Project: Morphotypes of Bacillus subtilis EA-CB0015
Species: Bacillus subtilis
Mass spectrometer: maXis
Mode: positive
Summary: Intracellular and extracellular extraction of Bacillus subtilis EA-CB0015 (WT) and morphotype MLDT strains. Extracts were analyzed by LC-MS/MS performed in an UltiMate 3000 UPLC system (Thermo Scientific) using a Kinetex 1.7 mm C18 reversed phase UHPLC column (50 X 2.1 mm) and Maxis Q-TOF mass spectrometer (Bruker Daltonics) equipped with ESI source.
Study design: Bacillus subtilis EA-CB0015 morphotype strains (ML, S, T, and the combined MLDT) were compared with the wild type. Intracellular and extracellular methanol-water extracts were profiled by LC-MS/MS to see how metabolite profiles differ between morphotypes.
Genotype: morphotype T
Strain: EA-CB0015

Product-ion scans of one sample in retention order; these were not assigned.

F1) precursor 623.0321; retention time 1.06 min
331.953 [14.38%]
393.971 [20.90%]
413.977 [16.03%]
415.972 [14.84%]
455.987 [19.45%]
475.992 [25.54%]
477.989 [42.28%]
540.005 [100.00%]
558.017 [35.47%]
623.031 [95.38%]

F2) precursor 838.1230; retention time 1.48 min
144.082 [32.08%]
145.082 [6.52%]
217.066 [6.35%]
217.098 [31.32%]
218.099 [6.35%]
388.104 [7.52%]
622.030 [100.00%]
623.030 [29.66%]
644.006 [13.78%]
645.026 [8.77%]

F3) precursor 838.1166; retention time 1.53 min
144.083 [29.57%]
217.099 [23.38%]
218.092 [6.17%]
498.069 [3.85%]
540.002 [4.51%]
621.950 [6.17%]
622.028 [100.00%]
623.029 [19.04%]
644.006 [13.05%]
677.992 [3.90%]

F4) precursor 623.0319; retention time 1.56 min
393.970 [24.32%]
413.976 [17.20%]
415.972 [15.72%]
455.987 [19.23%]
475.993 [26.14%]
477.988 [42.38%]
540.005 [100.00%]
541.010 [13.60%]
558.017 [34.16%]
623.031 [90.86%]

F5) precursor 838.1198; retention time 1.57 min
144.083 [23.46%]
173.120 [2.97%]
217.095 [23.73%]
218.099 [4.71%]
621.918 [3.44%]
622.028 [100.00%]
623.025 [17.25%]
624.045 [4.51%]
644.016 [18.24%]
645.018 [3.56%]

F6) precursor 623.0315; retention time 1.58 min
393.969 [22.97%]
413.975 [14.06%]
415.972 [13.53%]
455.987 [22.03%]
475.993 [23.27%]
477.989 [39.05%]
540.005 [100.00%]
541.010 [11.43%]
558.015 [34.56%]
623.032 [83.22%]

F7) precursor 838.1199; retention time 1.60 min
144.086 [17.43%]
145.082 [4.87%]
217.057 [4.56%]
217.097 [29.15%]
218.100 [5.18%]
540.005 [5.85%]
622.031 [100.00%]
623.028 [8.62%]
644.008 [22.67%]
804.016 [5.48%]

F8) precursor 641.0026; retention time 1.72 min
125.993 [16.77%]
131.045 [10.68%]
207.957 [13.29%]
313.194 [10.31%]
381.905 [8.70%]
409.186 [9.19%]
517.985 [9.19%]
582.020 [23.11%]
602.023 [100.00%]
603.040 [10.19%]

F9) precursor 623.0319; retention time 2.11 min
331.954 [13.72%]
393.970 [24.78%]
413.976 [15.14%]
415.971 [14.52%]
455.987 [21.15%]
475.993 [24.50%]
477.989 [43.06%]
540.006 [100.00%]
558.017 [35.49%]
623.033 [86.85%]

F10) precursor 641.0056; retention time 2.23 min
101.075 [6.90%]
228.134 [6.62%]
256.112 [7.45%]
270.093 [6.44%]
465.956 [7.82%]
518.014 [7.45%]
582.012 [9.20%]
602.020 [100.00%]
603.023 [14.72%]
623.193 [6.44%]

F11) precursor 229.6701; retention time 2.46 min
107.055 [14.18%]
112.120 [10.69%]
129.105 [43.68%]
130.113 [8.53%]
132.082 [7.50%]
181.953 [8.73%]
183.093 [100.00%]
184.091 [21.48%]
189.116 [7.30%]
228.130 [7.40%]

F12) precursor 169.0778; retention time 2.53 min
115.056 [12.28%]
116.061 [3.01%]
142.069 [5.61%]
144.033 [1.67%]
145.071 [2.24%]
150.021 [1.70%]
157.006 [1.83%]
160.076 [1.97%]
162.042 [1.64%]
169.076 [100.00%]

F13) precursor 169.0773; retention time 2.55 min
97.062 [1.66%]
104.063 [1.82%]
115.056 [14.71%]
123.083 [1.56%]
134.081 [1.63%]
141.061 [1.59%]
142.065 [4.13%]
159.994 [1.80%]
167.062 [1.68%]
169.077 [100.00%]

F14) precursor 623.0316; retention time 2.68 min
393.970 [21.49%]
413.975 [14.31%]
415.971 [13.65%]
455.986 [19.99%]
475.992 [21.74%]
477.989 [40.09%]
540.006 [100.00%]
541.011 [11.37%]
558.016 [33.21%]
623.032 [85.97%]

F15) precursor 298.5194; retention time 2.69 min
110.074 [11.37%]
129.104 [11.45%]
147.113 [17.61%]
185.075 [12.17%]
191.080 [11.85%]
201.125 [31.79%]
226.154 [32.03%]
239.074 [15.93%]
244.165 [51.07%]
283.107 [100.00%]

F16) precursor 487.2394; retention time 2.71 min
129.103 [7.85%]
147.083 [6.02%]
171.116 [9.99%]
197.132 [6.11%]
201.125 [20.39%]
225.121 [11.73%]
243.130 [9.68%]
245.113 [100.00%]
246.114 [8.21%]
279.134 [7.98%]

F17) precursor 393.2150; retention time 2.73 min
130.087 [11.55%]
166.087 [13.83%]
169.134 [11.93%]
185.055 [19.10%]
197.130 [30.83%]
198.084 [13.65%]
201.123 [15.04%]
260.198 [29.44%]
281.109 [18.02%]
393.209 [100.00%]

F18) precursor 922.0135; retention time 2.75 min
300.087 [3.34%]
301.070 [10.66%]
324.178 [2.01%]
394.969 [2.50%]
644.043 [2.50%]
655.759 [2.07%]
777.161 [2.04%]
789.948 [2.10%]
789.998 [2.81%]
922.010 [100.00%]

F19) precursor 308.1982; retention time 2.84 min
118.071 [46.48%]
129.106 [37.13%]
130.089 [30.81%]
147.113 [33.91%]
155.121 [23.24%]
226.153 [22.30%]
231.150 [29.15%]
244.166 [100.00%]
247.142 [12.04%]
262.103 [11.72%]

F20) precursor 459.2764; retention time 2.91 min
169.138 [18.05%]
197.133 [13.15%]
201.123 [60.55%]
215.139 [100.00%]
216.144 [12.84%]
217.136 [18.77%]
229.122 [26.71%]
231.173 [18.71%]
263.135 [33.42%]
360.192 [17.38%]

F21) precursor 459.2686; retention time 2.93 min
124.114 [10.61%]
169.135 [29.54%]
170.139 [9.01%]
201.125 [18.08%]
215.139 [100.00%]
216.144 [15.23%]
217.144 [15.01%]
263.137 [17.13%]
264.143 [9.32%]
360.185 [10.10%]

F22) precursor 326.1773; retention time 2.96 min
120.086 [25.95%]
130.068 [11.37%]
132.082 [32.23%]
142.066 [11.08%]
159.093 [30.69%]
170.061 [100.00%]
231.151 [10.06%]
269.134 [8.81%]
281.118 [13.00%]
295.127 [9.54%]

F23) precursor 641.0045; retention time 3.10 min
215.139 [100.00%]
297.153 [17.69%]
311.169 [50.93%]
315.167 [20.36%]
356.230 [21.77%]
382.243 [19.63%]
400.251 [26.76%]
410.240 [53.32%]
428.252 [23.69%]
602.025 [29.37%]

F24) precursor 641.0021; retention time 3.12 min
171.116 [20.43%]
215.138 [100.00%]
311.170 [45.58%]
315.166 [24.96%]
329.180 [17.20%]
382.239 [18.13%]
400.253 [22.28%]
410.237 [38.60%]
428.246 [29.96%]
602.023 [18.97%]

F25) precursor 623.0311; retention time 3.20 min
331.952 [11.82%]
393.969 [22.58%]
413.975 [14.70%]
415.971 [14.76%]
455.986 [20.71%]
475.992 [23.86%]
477.988 [41.00%]
540.005 [100.00%]
558.017 [34.78%]
623.033 [89.60%]

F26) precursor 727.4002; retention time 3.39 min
155.082 [69.29%]
214.083 [25.93%]
229.155 [18.97%]
240.168 [23.12%]
268.164 [100.00%]
269.169 [17.80%]
317.180 [29.37%]
345.174 [20.69%]
383.224 [76.71%]
612.334 [21.31%]

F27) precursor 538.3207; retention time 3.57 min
106.053 [100.00%]
120.070 [25.27%]
149.132 [8.91%]
169.132 [10.36%]
171.146 [12.82%]
197.131 [9.45%]
211.142 [16.09%]
235.205 [22.63%]
340.243 [64.36%]
341.244 [12.18%]

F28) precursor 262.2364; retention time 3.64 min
102.096 [14.36%]
108.054 [3.21%]
156.176 [7.73%]
156.999 [4.66%]
175.198 [2.87%]
200.201 [100.00%]
201.205 [19.02%]
220.085 [3.45%]
224.092 [3.35%]
262.238 [37.01%]

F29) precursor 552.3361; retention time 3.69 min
109.102 [6.41%]
120.068 [100.00%]
121.066 [5.83%]
197.138 [6.83%]
211.145 [6.46%]
235.205 [6.09%]
336.253 [8.65%]
354.261 [37.26%]
355.266 [12.34%]
370.268 [6.25%]

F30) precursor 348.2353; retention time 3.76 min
106.054 [6.48%]
138.099 [6.63%]
146.115 [7.28%]
154.171 [6.56%]
216.083 [7.20%]
244.227 [100.00%]
245.226 [8.00%]
288.250 [36.45%]
300.118 [6.48%]
312.215 [7.83%]

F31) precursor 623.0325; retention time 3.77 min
393.970 [21.97%]
413.975 [14.22%]
415.970 [14.15%]
455.987 [18.66%]
475.993 [20.70%]
477.988 [41.13%]
540.006 [100.00%]
541.007 [12.55%]
558.016 [31.47%]
623.032 [85.46%]

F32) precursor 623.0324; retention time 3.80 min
331.953 [11.89%]
393.969 [20.46%]
413.975 [15.14%]
415.972 [14.14%]
455.986 [18.29%]
475.993 [21.73%]
477.989 [37.83%]
540.005 [100.00%]
558.016 [29.54%]
623.032 [81.18%]

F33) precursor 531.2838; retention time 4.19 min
136.078 [20.65%]
167.081 [18.48%]
184.205 [100.00%]
202.087 [12.29%]
203.072 [20.75%]
212.107 [10.62%]
220.090 [12.68%]
250.113 [16.42%]
300.118 [15.44%]
317.148 [24.78%]

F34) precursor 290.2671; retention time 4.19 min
114.096 [14.59%]
115.020 [8.23%]
130.077 [10.10%]
132.102 [36.25%]
150.116 [47.80%]
155.020 [8.44%]
246.244 [41.14%]
255.089 [8.86%]
283.091 [11.98%]
290.266 [100.00%]

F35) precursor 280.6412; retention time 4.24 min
168.019 [22.64%]
174.009 [56.49%]
192.018 [94.53%]
193.021 [19.40%]
204.025 [16.66%]
210.030 [43.29%]
218.031 [14.88%]
224.200 [100.00%]
263.153 [11.22%]
270.105 [12.48%]

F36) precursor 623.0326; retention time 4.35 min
393.970 [22.04%]
413.976 [10.76%]
415.971 [14.62%]
455.986 [20.75%]
475.993 [20.78%]
477.988 [39.38%]
540.006 [100.00%]
541.008 [12.26%]
558.017 [33.42%]
623.032 [93.58%]

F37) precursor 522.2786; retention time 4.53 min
106.055 [18.25%]
136.078 [100.00%]
184.206 [77.15%]
209.190 [16.19%]
212.103 [38.55%]
233.091 [39.50%]
250.121 [16.89%]
261.086 [25.46%]
278.111 [18.80%]
299.133 [14.83%]

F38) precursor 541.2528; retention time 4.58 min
517.735 [3.25%]
523.244 [3.12%]
523.736 [5.65%]
524.240 [4.58%]
526.248 [4.84%]
527.254 [5.71%]
532.250 [13.51%]
532.742 [20.61%]
533.244 [9.17%]
541.253 [100.00%]

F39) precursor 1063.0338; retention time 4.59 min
529.299 [3.46%]
532.746 [3.85%]
533.238 [3.38%]
541.251 [100.00%]
541.753 [62.55%]
542.250 [16.14%]
1026.558 [3.41%]
1027.527 [4.19%]
1043.563 [8.04%]
1063.031 [16.96%]

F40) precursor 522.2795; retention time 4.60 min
136.077 [100.00%]
167.082 [12.35%]
184.207 [77.20%]
209.191 [29.05%]
212.104 [30.91%]
233.091 [17.36%]
250.118 [15.11%]
278.113 [27.66%]
281.124 [13.54%]
299.135 [14.83%]

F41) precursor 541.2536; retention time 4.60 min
120.070 [4.82%]
429.197 [4.89%]
523.236 [4.76%]
523.741 [9.14%]
526.236 [4.79%]
527.251 [5.73%]
532.247 [17.16%]
532.742 [12.59%]
533.244 [11.71%]
541.253 [100.00%]

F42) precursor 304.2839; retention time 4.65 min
102.097 [17.88%]
137.047 [4.65%]
183.019 [4.44%]
242.249 [100.00%]
243.251 [19.51%]
256.871 [5.35%]
256.937 [5.35%]
286.280 [7.11%]
287.272 [4.37%]
304.282 [51.71%]

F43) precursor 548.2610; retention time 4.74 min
530.744 [6.09%]
531.243 [5.04%]
533.256 [4.18%]
533.754 [3.86%]
534.266 [3.89%]
539.257 [13.00%]
539.750 [20.25%]
540.252 [7.73%]
540.756 [3.88%]
548.261 [100.00%]

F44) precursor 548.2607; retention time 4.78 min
120.069 [12.50%]
198.225 [4.91%]
370.294 [11.66%]
517.749 [5.14%]
530.741 [5.85%]
533.755 [4.96%]
539.258 [13.81%]
539.756 [18.35%]
540.252 [9.12%]
548.262 [100.00%]

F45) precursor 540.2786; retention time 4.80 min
101.070 [8.61%]
136.079 [100.00%]
137.079 [11.25%]
168.092 [8.61%]
188.073 [9.66%]
198.224 [36.33%]
199.225 [12.51%]
209.098 [11.05%]
223.205 [22.57%]
395.157 [8.61%]

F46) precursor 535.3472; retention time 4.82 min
165.054 [13.77%]
182.080 [21.83%]
188.107 [9.20%]
198.223 [100.00%]
199.226 [19.85%]
216.066 [9.20%]
233.089 [21.07%]
262.072 [15.21%]
275.103 [24.04%]
279.098 [12.24%]

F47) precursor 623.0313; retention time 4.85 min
331.954 [12.22%]
393.969 [22.92%]
413.975 [15.39%]
415.972 [15.91%]
455.985 [18.32%]
475.992 [21.03%]
477.989 [39.81%]
540.005 [100.00%]
558.016 [33.41%]
623.032 [88.50%]

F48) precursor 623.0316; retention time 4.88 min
393.968 [21.62%]
413.975 [13.65%]
415.969 [14.37%]
455.985 [19.21%]
475.994 [19.81%]
477.988 [36.86%]
540.005 [100.00%]
541.011 [12.90%]
558.015 [31.92%]
623.032 [94.94%]

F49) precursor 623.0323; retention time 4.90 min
393.969 [25.75%]
413.974 [13.80%]
415.970 [12.06%]
455.985 [19.19%]
475.994 [19.33%]
477.989 [34.32%]
540.005 [94.30%]
541.009 [11.91%]
558.016 [31.26%]
623.033 [100.00%]

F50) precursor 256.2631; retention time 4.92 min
95.085 [2.78%]
102.099 [11.54%]
130.905 [2.96%]
140.920 [2.56%]
147.001 [2.87%]
195.132 [2.65%]
199.087 [2.56%]
213.238 [3.01%]
217.042 [3.14%]
256.262 [100.00%]

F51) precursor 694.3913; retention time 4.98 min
115.089 [51.66%]
187.144 [23.55%]
198.125 [21.08%]
212.201 [35.94%]
226.119 [100.00%]
231.101 [27.49%]
314.236 [22.07%]
342.228 [24.52%]
409.161 [17.31%]
456.306 [14.03%]

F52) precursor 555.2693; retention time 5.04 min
136.075 [14.82%]
225.129 [7.84%]
295.099 [6.92%]
334.064 [10.47%]
378.120 [8.23%]
540.767 [10.54%]
546.260 [7.71%]
546.746 [17.26%]
547.263 [7.24%]
555.270 [100.00%]

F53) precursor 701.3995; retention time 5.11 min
102.059 [21.52%]
115.090 [52.69%]
198.125 [24.67%]
226.118 [100.00%]
226.216 [26.39%]
231.098 [24.12%]
327.165 [18.47%]
328.247 [31.96%]
356.243 [51.90%]
523.782 [15.01%]

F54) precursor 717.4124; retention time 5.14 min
115.090 [59.13%]
226.121 [100.00%]
231.097 [18.87%]
233.147 [44.36%]
327.163 [25.27%]
370.256 [28.17%]
441.233 [19.03%]
458.260 [93.95%]
459.265 [37.40%]
607.307 [33.35%]

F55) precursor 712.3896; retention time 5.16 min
102.059 [47.85%]
115.090 [100.00%]
226.119 [93.55%]
226.216 [49.00%]
328.246 [45.80%]
356.240 [48.10%]
398.239 [45.36%]
492.298 [22.01%]
534.772 [23.75%]
712.389 [58.54%]

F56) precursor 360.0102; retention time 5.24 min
106.052 [10.19%]
129.106 [12.09%]
146.119 [13.21%]
147.113 [15.03%]
212.238 [7.43%]
256.259 [56.20%]
300.288 [100.00%]
301.295 [12.18%]
344.308 [17.10%]
357.304 [10.19%]

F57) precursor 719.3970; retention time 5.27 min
102.059 [40.43%]
115.090 [78.08%]
198.125 [22.47%]
226.118 [78.03%]
240.232 [50.78%]
342.261 [45.87%]
370.257 [42.94%]
526.256 [23.27%]
534.771 [33.13%]
719.396 [100.00%]

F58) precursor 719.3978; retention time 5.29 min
102.059 [45.26%]
115.090 [77.44%]
226.118 [77.93%]
240.232 [59.52%]
342.262 [50.29%]
370.256 [54.10%]
506.322 [29.35%]
526.254 [26.15%]
534.770 [32.54%]
719.397 [100.00%]

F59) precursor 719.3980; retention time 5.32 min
102.058 [92.38%]
115.090 [98.93%]
187.144 [34.74%]
198.121 [27.81%]
226.119 [89.65%]
240.232 [100.00%]
342.263 [67.92%]
370.256 [83.64%]
506.312 [28.37%]
719.400 [48.34%]

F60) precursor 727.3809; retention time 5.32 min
115.089 [29.69%]
226.118 [100.00%]
233.150 [32.28%]
327.168 [21.02%]
384.272 [26.81%]
441.236 [22.67%]
458.259 [93.41%]
459.263 [31.08%]
607.310 [30.54%]
727.376 [33.06%]

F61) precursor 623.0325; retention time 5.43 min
393.970 [23.94%]
413.977 [14.73%]
415.971 [15.32%]
455.986 [20.20%]
475.993 [23.30%]
477.988 [37.00%]
540.005 [100.00%]
541.006 [12.92%]
558.016 [33.80%]
623.032 [91.28%]

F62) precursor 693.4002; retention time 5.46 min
102.060 [25.90%]
115.089 [46.29%]
198.125 [29.49%]
226.118 [100.00%]
227.118 [12.62%]
231.097 [23.57%]
302.304 [21.53%]
309.151 [13.42%]
340.248 [36.47%]
575.320 [12.82%]

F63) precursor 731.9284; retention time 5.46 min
115.089 [23.35%]
198.126 [15.81%]
226.119 [90.67%]
233.151 [39.99%]
327.164 [20.10%]
440.240 [17.38%]
441.236 [19.46%]
458.256 [100.00%]
459.260 [19.60%]
607.314 [27.88%]

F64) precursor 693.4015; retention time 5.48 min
102.056 [21.68%]
115.090 [56.10%]
198.125 [48.66%]
201.122 [13.42%]
226.119 [100.00%]
231.099 [18.84%]
244.129 [15.27%]
327.168 [15.99%]
330.166 [13.42%]
340.244 [25.98%]

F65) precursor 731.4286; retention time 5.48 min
102.062 [15.69%]
115.091 [16.48%]
226.119 [100.00%]
327.162 [23.12%]
441.228 [17.46%]
458.258 [63.92%]
472.272 [19.92%]
542.748 [19.29%]
607.308 [29.42%]
608.319 [19.63%]

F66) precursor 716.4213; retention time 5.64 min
115.090 [65.62%]
187.144 [24.78%]
226.120 [100.00%]
227.117 [25.76%]
231.096 [27.15%]
233.149 [29.44%]
327.159 [27.34%]
356.277 [31.32%]
384.273 [27.34%]
458.260 [39.84%]

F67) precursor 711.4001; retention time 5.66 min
102.059 [72.46%]
115.090 [100.00%]
198.124 [13.82%]
226.115 [47.56%]
326.275 [12.11%]
327.168 [11.69%]
354.260 [42.04%]
355.266 [13.05%]
490.318 [22.45%]
711.396 [19.42%]

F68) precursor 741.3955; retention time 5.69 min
115.089 [21.41%]
187.142 [11.41%]
226.117 [47.83%]
414.233 [69.82%]
415.241 [15.47%]
458.251 [32.84%]
521.243 [11.32%]
719.375 [15.94%]
719.892 [10.94%]
741.393 [100.00%]

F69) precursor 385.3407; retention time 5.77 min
95.094 [5.25%]
129.104 [61.67%]
130.088 [100.00%]
131.091 [9.14%]
147.114 [60.50%]
169.992 [4.95%]
256.264 [8.09%]
349.317 [5.47%]
368.312 [5.25%]
385.337 [54.35%]

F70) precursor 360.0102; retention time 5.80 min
106.056 [3.78%]
113.065 [4.38%]
256.259 [13.52%]
257.259 [4.22%]
298.309 [100.00%]
299.313 [21.18%]
300.287 [6.03%]
301.280 [3.89%]
338.160 [4.11%]
342.337 [6.74%]

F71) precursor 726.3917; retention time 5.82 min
102.055 [9.76%]
115.089 [12.88%]
226.118 [17.81%]
542.756 [12.35%]
695.375 [8.78%]
704.376 [10.64%]
704.878 [8.93%]
717.382 [10.98%]
718.903 [10.15%]
726.393 [100.00%]

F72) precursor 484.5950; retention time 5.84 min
102.059 [100.00%]
115.090 [67.77%]
136.079 [31.25%]
226.117 [35.50%]
239.234 [24.11%]
243.113 [29.96%]
415.671 [30.83%]
433.181 [22.39%]
450.208 [23.49%]
463.699 [25.15%]

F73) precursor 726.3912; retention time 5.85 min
115.089 [8.35%]
226.119 [7.25%]
485.723 [6.56%]
520.740 [7.84%]
521.242 [8.11%]
542.756 [13.22%]
704.380 [17.83%]
704.876 [12.17%]
717.385 [7.28%]
726.390 [100.00%]

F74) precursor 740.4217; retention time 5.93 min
102.058 [54.93%]
115.090 [100.00%]
226.118 [90.38%]
282.276 [55.32%]
384.308 [38.06%]
412.304 [80.57%]
526.262 [27.47%]
534.770 [41.11%]
548.365 [27.73%]
740.423 [91.06%]

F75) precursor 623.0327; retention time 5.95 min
331.953 [11.39%]
393.969 [21.76%]
413.976 [16.73%]
415.971 [13.61%]
455.988 [20.45%]
475.991 [18.48%]
477.989 [37.85%]
540.005 [100.00%]
558.017 [35.62%]
623.032 [94.28%]

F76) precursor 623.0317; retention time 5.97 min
393.970 [26.01%]
413.976 [15.45%]
415.972 [12.74%]
455.985 [19.89%]
475.992 [25.51%]
477.988 [39.49%]
540.005 [100.00%]
541.011 [12.41%]
558.016 [34.05%]
623.031 [89.11%]

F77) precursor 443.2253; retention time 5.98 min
122.072 [4.92%]
181.113 [3.91%]
194.140 [4.75%]
283.035 [4.47%]
313.162 [4.30%]
313.188 [5.64%]
322.235 [4.97%]
336.325 [11.23%]
340.165 [6.76%]
443.224 [100.00%]

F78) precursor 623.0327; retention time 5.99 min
331.952 [11.77%]
393.970 [23.68%]
413.975 [16.47%]
415.969 [15.57%]
455.986 [22.82%]
475.994 [22.42%]
477.988 [42.15%]
540.006 [100.00%]
558.017 [33.38%]
623.033 [93.05%]

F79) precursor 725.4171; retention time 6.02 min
102.060 [29.88%]
115.091 [100.00%]
187.144 [10.86%]
198.123 [10.33%]
226.117 [35.55%]
231.096 [10.38%]
382.292 [18.88%]
526.262 [10.96%]
535.278 [10.72%]
725.420 [16.96%]

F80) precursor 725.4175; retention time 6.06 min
102.060 [54.64%]
115.089 [100.00%]
187.144 [13.24%]
226.120 [45.17%]
227.119 [11.60%]
330.335 [11.36%]
382.295 [26.81%]
518.358 [16.37%]
534.769 [16.42%]
725.420 [18.49%]

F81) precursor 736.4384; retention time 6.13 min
102.060 [17.60%]
115.089 [36.65%]
198.127 [24.57%]
226.119 [100.00%]
231.096 [20.68%]
296.292 [35.28%]
309.153 [15.64%]
327.169 [20.23%]
398.325 [22.38%]
426.317 [30.66%]

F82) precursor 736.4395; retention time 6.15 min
115.089 [37.23%]
187.143 [13.49%]
198.124 [25.54%]
226.118 [100.00%]
231.098 [19.34%]
296.294 [33.13%]
327.166 [22.00%]
398.323 [17.58%]
426.319 [37.82%]
575.314 [17.77%]

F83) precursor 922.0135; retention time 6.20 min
196.918 [4.33%]
301.147 [4.39%]
643.960 [4.99%]
644.015 [10.75%]
645.033 [5.59%]
677.957 [5.05%]
789.956 [6.61%]
789.999 [6.01%]
810.789 [4.27%]
922.012 [100.00%]

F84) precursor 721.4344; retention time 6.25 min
102.060 [42.04%]
115.091 [62.21%]
198.126 [29.81%]
226.120 [100.00%]
231.096 [34.64%]
309.156 [15.39%]
327.167 [30.13%]
396.308 [49.10%]
397.315 [15.77%]
510.389 [16.38%]

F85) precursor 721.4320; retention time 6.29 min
102.058 [35.91%]
115.089 [100.00%]
187.144 [22.99%]
198.122 [27.54%]
226.118 [76.81%]
227.123 [18.53%]
231.097 [27.73%]
327.164 [19.57%]
330.161 [17.81%]
396.310 [33.03%]

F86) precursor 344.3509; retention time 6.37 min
102.057 [28.00%]
106.093 [9.24%]
120.069 [51.95%]
171.014 [24.95%]
175.038 [9.61%]
237.097 [10.26%]
284.291 [11.00%]
326.343 [15.25%]
328.303 [8.69%]
344.352 [100.00%]

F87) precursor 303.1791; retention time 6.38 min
121.019 [11.72%]
137.008 [12.26%]
139.030 [5.48%]
153.002 [10.35%]
155.021 [20.52%]
171.015 [100.00%]
172.016 [7.64%]
173.013 [8.35%]
221.104 [12.67%]
237.097 [23.47%]

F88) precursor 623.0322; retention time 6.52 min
331.952 [13.53%]
393.969 [21.52%]
413.978 [13.97%]
415.970 [15.25%]
455.985 [19.33%]
475.994 [25.66%]
477.988 [43.56%]
540.005 [100.00%]
558.016 [30.48%]
623.031 [85.28%]

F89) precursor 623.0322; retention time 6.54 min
393.970 [29.76%]
413.976 [17.24%]
415.973 [15.13%]
455.986 [25.24%]
475.992 [24.11%]
477.988 [39.73%]
540.006 [100.00%]
541.008 [12.75%]
558.017 [35.33%]
623.033 [80.32%]

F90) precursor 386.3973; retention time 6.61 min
106.052 [8.70%]
156.175 [17.97%]
170.195 [4.62%]
212.239 [5.29%]
213.238 [5.29%]
226.253 [5.47%]
324.362 [28.05%]
325.366 [5.20%]
359.256 [4.62%]
386.396 [100.00%]

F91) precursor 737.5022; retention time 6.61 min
201.136 [5.36%]
226.122 [5.27%]
252.167 [5.45%]
388.237 [7.47%]
406.404 [5.62%]
565.518 [6.06%]
599.319 [6.06%]
636.418 [5.80%]
735.492 [7.38%]
737.504 [100.00%]

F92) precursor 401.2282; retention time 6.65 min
102.094 [6.19%]
115.965 [3.04%]
133.972 [3.81%]
340.356 [100.00%]
341.358 [19.53%]
342.364 [3.41%]
384.385 [9.04%]
399.298 [2.05%]
401.230 [6.61%]

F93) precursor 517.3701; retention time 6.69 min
102.062 [18.66%]
137.066 [23.82%]
147.083 [14.22%]
201.122 [10.62%]
225.179 [10.41%]
227.178 [15.15%]
336.219 [11.55%]
342.233 [10.52%]
402.395 [7.84%]
517.370 [100.00%]

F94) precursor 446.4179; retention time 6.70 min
132.101 [4.61%]
146.119 [8.70%]
296.346 [2.77%]
340.358 [22.24%]
341.359 [7.22%]
342.364 [2.82%]
384.381 [100.00%]
385.387 [24.80%]
428.405 [4.56%]
446.418 [96.88%]

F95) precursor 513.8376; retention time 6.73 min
98.990 [4.44%]
111.084 [4.58%]
155.008 [7.15%]
173.024 [7.07%]
199.177 [11.02%]
201.123 [6.62%]
267.123 [4.67%]
341.303 [100.00%]
342.227 [8.09%]
342.298 [14.05%]

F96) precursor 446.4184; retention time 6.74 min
132.102 [17.99%]
145.988 [3.69%]
146.118 [10.61%]
167.992 [3.69%]
185.138 [3.88%]
340.366 [11.04%]
384.381 [88.57%]
385.388 [22.63%]
386.384 [4.54%]
446.421 [100.00%]

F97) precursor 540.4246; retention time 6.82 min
102.092 [18.29%]
124.121 [6.70%]
231.098 [7.24%]
264.163 [7.33%]
283.260 [55.76%]
311.296 [8.23%]
340.320 [100.00%]
341.322 [41.89%]
357.124 [7.87%]
443.984 [6.70%]

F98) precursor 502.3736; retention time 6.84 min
200.201 [100.00%]
201.203 [14.03%]
263.046 [2.39%]
283.009 [2.11%]
319.110 [10.60%]
342.280 [3.09%]
375.168 [19.03%]
376.182 [4.67%]
431.234 [7.84%]
502.372 [20.78%]

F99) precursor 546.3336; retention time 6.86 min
263.047 [15.60%]
264.050 [3.71%]
319.108 [33.79%]
320.112 [6.43%]
375.171 [100.00%]
376.176 [21.91%]
431.235 [21.39%]
432.237 [7.32%]
487.294 [8.36%]
509.276 [3.75%]

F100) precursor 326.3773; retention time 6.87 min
111.119 [3.63%]
153.055 [2.87%]
168.996 [2.82%]
184.211 [6.30%]
185.962 [4.19%]
186.145 [3.13%]
186.188 [3.83%]
186.220 [29.71%]
187.223 [5.04%]
326.374 [100.00%]
